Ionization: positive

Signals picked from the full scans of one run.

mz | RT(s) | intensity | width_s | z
186.973 | 15 | 2.4e2 | 17 | -
186.980 | 33 | 1.8e2 | 4 | -
432.857 | 42 | 1.4e2 | 5 | -
416.881 | 43 | 2.0e2 | 5 | -
312.919 | 43 | 2.7e2 | 5 | -
224.990 | 44 | 3.1e2 | 5 | -
430.863 | 44 | 1.3e2 | 4 | -
110.000 | 44 | 1.1e3 | 3 | -
182.960 | 44 | 9.0e2 | 5 | -
125.983 | 44 | 8.6e2 | 6 | -
223.987 | 44 | 7.6e2 | 5 | -
112.007 | 44 | 5.0e2 | 6 | -
183.963 | 44 | 3.5e2 | 5 | -
239.966 | 44 | 3.1e2 | 5 | -
225.987 | 44 | 3.0e2 | 5 | 1
398.903 | 44 | 2.7e2 | 5 | -
200.974 | 44 | 2.3e2 | 5 | -
110.262 | 44 | 2.1e2 | 4 | -
686.816 | 44 | 2.0e2 | 3 | 1
400.903 | 44 | 2.0e2 | 5 | -
658.821 | 44 | 1.6e2 | 4 | 1
544.842 | 44 | 1.6e2 | 4 | 1
528.861 | 44 | 1.6e2 | 5 | -
592.812 | 44 | 1.5e2 | 4 | -
426.899 | 44 | 1.4e2 | 5 | -
201.973 | 44 | 1.4e2 | 3 | -
832.754 | 44 | 1.3e2 | 4 | -
202.971 | 44 | 1.3e2 | 4 | -
458.851 | 45 | 1.7e3 | 5 | 1
214.911 | 45 | 1.5e3 | 4 | -
198.932 | 45 | 1.5e3 | 4 | -
474.831 | 45 | 1.1e3 | 4 | 1
344.872 | 45 | 9.2e2 | 5 | 1
588.812 | 45 | 8.9e2 | 4 | 1
442.876 | 45 | 8.4e2 | 5 | 1
572.834 | 45 | 8.0e2 | 5 | 1
328.894 | 45 | 7.5e2 | 5 | 1
199.941 | 45 | 5.0e2 | 5 | -
111.011 | 45 | 4.9e2 | 6 | -
184.961 | 45 | 3.7e2 | 5 | 1
